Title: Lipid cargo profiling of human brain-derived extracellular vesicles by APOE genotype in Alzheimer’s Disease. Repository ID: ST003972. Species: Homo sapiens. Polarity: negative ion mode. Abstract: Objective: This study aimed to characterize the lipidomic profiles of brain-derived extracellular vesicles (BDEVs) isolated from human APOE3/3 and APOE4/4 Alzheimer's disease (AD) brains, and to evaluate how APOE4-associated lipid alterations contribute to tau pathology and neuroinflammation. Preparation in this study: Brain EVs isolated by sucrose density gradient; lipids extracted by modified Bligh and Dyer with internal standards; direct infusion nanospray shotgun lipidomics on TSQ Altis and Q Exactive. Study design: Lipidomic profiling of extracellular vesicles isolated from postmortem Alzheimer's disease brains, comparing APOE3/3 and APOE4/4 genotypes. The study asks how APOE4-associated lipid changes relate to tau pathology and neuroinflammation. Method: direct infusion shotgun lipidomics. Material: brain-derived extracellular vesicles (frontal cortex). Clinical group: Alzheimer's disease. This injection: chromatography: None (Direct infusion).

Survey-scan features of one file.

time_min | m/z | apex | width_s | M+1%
2.05 | 873.681 | 8.7e4 | 12 | -
2.05 | 657.580 | 8.0e4 | 2 | -
2.05 | 821.633 | 7.6e4 | 9 | -
2.05 | 842.630 | 7.6e4 | 16 | -
2.06 | 701.496 | 8.8e4 | 5 | -
2.06 | 875.614 | 8.1e4 | 17 | -
2.14 | 767.566 | 3.5e5 | 12 | 43
2.14 | 874.657 | 2.9e5 | 4 | -
2.14 | 864.653 | 2.1e5 | 10 | 56
2.14 | 740.502 | 1.8e5 | 6 | 38
2.14 | 849.664 | 1.6e5 | 8 | -
2.14 | 793.601 | 1.5e5 | 32 | 59
2.14 | 736.508 | 1.4e5 | 40 | -
2.14 | 797.568 | 1.3e5 | 3 | -
2.14 | 631.546 | 9.9e4 | 61 | -
2.14 | 752.563 | 9.7e4 | 14 | -
2.14 | 739.535 | 9.5e4 | 21 | -
2.14 | 788.584 | 8.7e4 | 24 | -
2.14 | 681.525 | 8.5e4 | 59 | -
2.14 | 861.664 | 8.5e4 | 23 | -
2.14 | 798.554 | 8.4e4 | 21 | -
2.14 | 657.580 | 7.8e4 | 12 | -
2.14 | 903.610 | 7.7e4 | 31 | -
2.15 | 848.640 | 2.8e5 | 69 | -
2.15 | 850.641 | 1.0e5 | 24 | -
2.15 | 670.593 | 9.5e4 | 52 | -
2.15 | 631.510 | 8.4e4 | 19 | -
2.15 | 935.672 | 8.0e4 | 39 | -
2.15 | 660.556 | 7.9e4 | 17 | -
2.15 | 686.606 | 7.8e4 | 5 | -
2.15 | 575.483 | 7.8e4 | 24 | -
2.15 | 727.530 | 8.2e4 | 30 | -
2.15 | 662.369 | 8.0e4 | 5 | -
2.15 | 793.505 | 7.6e4 | 20 | -
2.16 | 772.524 | 9.5e4 | 12 | -
2.17 | 811.571 | 1.1e5 | 16 | -
2.18 | 791.543 | 9.9e4 | 5 | -
2.18 | 818.491 | 8.1e4 | 5 | -
2.21 | 697.612 | 9.1e4 | 52 | -
2.22 | 627.477 | 1.0e5 | 38 | -
2.22 | 788.584 | 7.6e4 | 6 | -
2.22 | 826.562 | 1.1e5 | 33 | -
2.22 | 619.919 | 9.5e4 | 50 | -
2.22 | 701.998 | 7.7e4 | 24 | -
2.23 | 728.527 | 1.1e5 | 21 | -
2.23 | 854.522 | 9.0e4 | 33 | -
2.23 | 651.390 | 9.0e4 | 2 | -
2.23 | 828.579 | 8.7e4 | 37 | -
2.23 | 718.396 | 8.3e4 | 37 | -
2.23 | 664.349 | 8.1e4 | 21 | -
2.23 | 581.330 | 7.8e4 | 29 | -
2.23 | 830.521 | 7.5e4 | 10 | -
2.23 | 698.975 | 7.5e4 | 11 | -
2.24 | 626.530 | 8.8e4 | 38 | -
2.26 | 675.943 | 7.6e4 | 16 | -
2.27 | 958.923 | 8.7e4 | 6 | -
2.28 | 856.537 | 8.9e4 | 54 | -
2.28 | 727.475 | 8.8e4 | 12 | -
2.28 | 681.580 | 8.7e4 | 27 | -
2.28 | 710.624 | 8.2e4 | 113 | -
2.29 | 772.523 | 1.0e5 | 6 | -
2.29 | 848.655 | 9.1e4 | 43 | -
2.29 | 845.539 | 1.0e5 | 79 | -
2.29 | 925.929 | 9.7e4 | 7 | -
2.30 | 834.624 | 1.7e5 | 20 | -
2.32 | 717.529 | 8.0e4 | 37 | -
2.33 | 727.494 | 1.0e5 | 27 | -
2.33 | 843.521 | 8.6e4 | 6 | -
2.33 | 842.629 | 7.9e4 | 31 | -
2.33 | 698.473 | 7.9e4 | 6 | -
2.34 | 918.672 | 1.2e5 | 3 | -
2.34 | 772.523 | 1.1e5 | 11 | -
2.34 | 825.582 | 1.0e5 | 47 | -
2.34 | 835.628 | 9.8e4 | 37 | -
2.34 | 654.561 | 9.7e4 | 101 | -
2.34 | 603.478 | 9.5e4 | 36 | -
2.34 | 788.584 | 9.3e4 | 7 | -
2.34 | 739.535 | 8.7e4 | 19 | -
2.34 | 668.577 | 8.2e4 | 60 | -
2.37 | 701.496 | 8.3e4 | 21 | -
2.38 | 604.517 | 9.6e4 | 63 | -
2.38 | 822.565 | 8.9e4 | 44 | -
2.40 | 868.953 | 8.0e4 | 31 | -
2.42 | 846.661 | 1.1e5 | 47 | -
2.51 | 581.330 | 9.5e4 | 8 | -
2.51 | 656.513 | 8.7e4 | 55 | -
2.55 | 701.998 | 9.5e4 | 17 | -
2.55 | 772.523 | 8.8e4 | 10 | -
2.56 | 637.357 | 7.6e4 | 24 | -
2.57 | 740.014 | 9.2e4 | 7 | -
2.57 | 788.584 | 7.8e4 | 13 | -
2.59 | 675.943 | 8.0e4 | 6 | -
2.62 | 739.535 | 8.0e4 | 6 | -
2.69 | 870.552 | 8.7e4 | 37 | -
2.69 | 736.990 | 7.9e4 | 10 | -
2.69 | 811.571 | 7.8e4 | 30 | -
2.70 | 772.523 | 1.1e5 | 5 | -
2.70 | 817.506 | 1.1e5 | 5 | -
2.70 | 868.537 | 9.4e4 | 12 | -
2.70 | 902.548 | 8.6e4 | 36 | -
2.70 | 788.584 | 8.5e4 | 8 | -
2.70 | 676.950 | 8.0e4 | 39 | -
2.70 | 699.480 | 1.4e5 | 8 | -
2.70 | 701.496 | 9.8e4 | 8 | -
2.70 | 848.655 | 9.1e4 | 4 | -
2.70 | 840.537 | 8.7e4 | 108 | -
2.70 | 627.477 | 8.6e4 | 14 | -
2.70 | 642.535 | 8.2e4 | 17 | -
2.70 | 778.519 | 8.2e4 | 51 | -
2.70 | 873.681 | 8.0e4 | 40 | -
2.70 | 603.478 | 8.0e4 | 17 | -
2.70 | 838.597 | 8.0e4 | 29 | -
2.70 | 697.612 | 8.0e4 | 38 | -
2.70 | 692.380 | 7.9e4 | 38 | -
2.70 | 827.494 | 7.7e4 | 10 | -
2.70 | 805.523 | 7.6e4 | 6 | -
2.71 | 847.555 | 2.5e5 | 17 | -
2.71 | 656.577 | 1.6e5 | 17 | 44
2.71 | 772.524 | 1.5e5 | 3 | -
2.71 | 774.545 | 1.3e5 | 14 | -
2.71 | 876.939 | 9.7e4 | 61 | -
2.71 | 678.400 | 9.5e4 | 8 | -
2.71 | 675.943 | 9.4e4 | 9 | -
2.71 | 793.505 | 8.6e4 | 21 | -
2.71 | 807.554 | 8.3e4 | 17 | -
2.71 | 826.562 | 8.3e4 | 10 | -
2.71 | 918.545 | 8.2e4 | 19 | -
2.71 | 682.396 | 8.0e4 | 20 | -
2.71 | 763.571 | 7.7e4 | 18 | -
2.71 | 861.664 | 7.6e4 | 7 | -
2.72 | 749.535 | 1.4e5 | 32 | -
2.72 | 751.530 | 9.4e4 | 40 | -
2.72 | 801.514 | 9.4e4 | 47 | -
2.72 | 943.806 | 8.0e4 | 13 | -
2.72 | 773.555 | 7.8e4 | 18 | -
2.73 | 775.938 | 1.1e5 | 8 | -
2.73 | 626.530 | 8.5e4 | 20 | -
2.76 | 798.554 | 9.3e4 | 4 | -
2.78 | 854.522 | 7.8e4 | 30 | -
2.78 | 763.527 | 7.6e4 | 5 | -
2.79 | 725.940 | 9.2e4 | 10 | -
2.84 | 918.667 | 1.3e5 | 5 | -
2.84 | 838.597 | 9.3e4 | 28 | -
2.84 | 776.945 | 9.0e4 | 25 | -
2.84 | 875.932 | 8.7e4 | 6 | -
2.84 | 840.536 | 8.3e4 | 9 | -
2.84 | 652.384 | 7.8e4 | 9 | -
2.84 | 965.564 | 7.7e4 | 6 | -
2.85 | 958.924 | 1.0e5 | 8 | -
2.85 | 922.660 | 9.7e4 | 6 | -
2.85 | 836.947 | 9.3e4 | 19 | -
2.85 | 845.613 | 8.7e4 | 5 | -
2.85 | 976.933 | 8.6e4 | 34 | -
2.85 | 654.364 | 8.6e4 | 8 | -
2.85 | 779.545 | 8.5e4 | 6 | -
2.85 | 935.673 | 8.3e4 | 58 | -
2.85 | 788.584 | 7.8e4 | 7 | -
2.85 | 682.396 | 7.8e4 | 10 | -
2.86 | 853.849 | 7.7e4 | 9 | -
2.86 | 564.296 | 7.6e4 | 19 | -
2.87 | 603.478 | 7.7e4 | 20 | -
2.88 | 788.584 | 8.4e4 | 5 | -
2.88 | 893.540 | 7.8e4 | 8 | -
2.89 | 775.938 | 1.2e5 | 7 | -
2.89 | 699.982 | 1.2e5 | 19 | -
2.89 | 727.476 | 1.1e5 | 6 | -
2.90 | 774.545 | 1.2e5 | 26 | -
2.90 | 914.507 | 1.1e5 | 17 | -
2.90 | 830.594 | 8.7e4 | 4 | -
2.90 | 671.468 | 8.4e4 | 9 | -
2.90 | 872.532 | 8.3e4 | 20 | -
2.90 | 594.380 | 7.7e4 | 14 | -
2.91 | 940.832 | 8.6e4 | 12 | -
2.94 | 845.614 | 7.5e4 | 5 | -
2.97 | 560.301 | 8.5e4 | 12 | -
2.97 | 808.529 | 7.7e4 | 7 | -
2.97 | 726.948 | 7.6e4 | 7 | -
2.98 | 830.520 | 8.6e4 | 7 | -
2.98 | 698.473 | 8.2e4 | 4 | -
2.98 | 565.335 | 8.0e4 | 21 | -
2.98 | 736.489 | 7.9e4 | 12 | -
2.98 | 975.925 | 7.8e4 | 4 | -
2.99 | 701.998 | 9.9e4 | 17 | -
2.99 | 671.468 | 7.8e4 | 4 | -
3.02 | 578.276 | 7.6e4 | 12 | -
3.03 | 776.558 | 1.4e5 | 16 | -
3.03 | 826.563 | 1.0e5 | 19 | -
3.03 | 807.553 | 1.0e5 | 13 | -
3.03 | 648.354 | 9.2e4 | 21 | -
3.03 | 698.288 | 9.1e4 | 38 | -
3.03 | 630.209 | 8.5e4 | 26 | -
3.03 | 575.483 | 8.4e4 | 14 | -
3.03 | 668.577 | 8.1e4 | 12 | -
3.03 | 904.951 | 8.0e4 | 9 | -
3.03 | 903.611 | 7.8e4 | 21 | -
3.04 | 825.934 | 8.8e4 | 32 | -
3.04 | 875.931 | 7.8e4 | 9 | -
3.04 | 659.521 | 1.0e5 | 12 | -
3.04 | 922.659 | 8.6e4 | 35 | -
3.04 | 851.566 | 8.4e4 | 21 | -
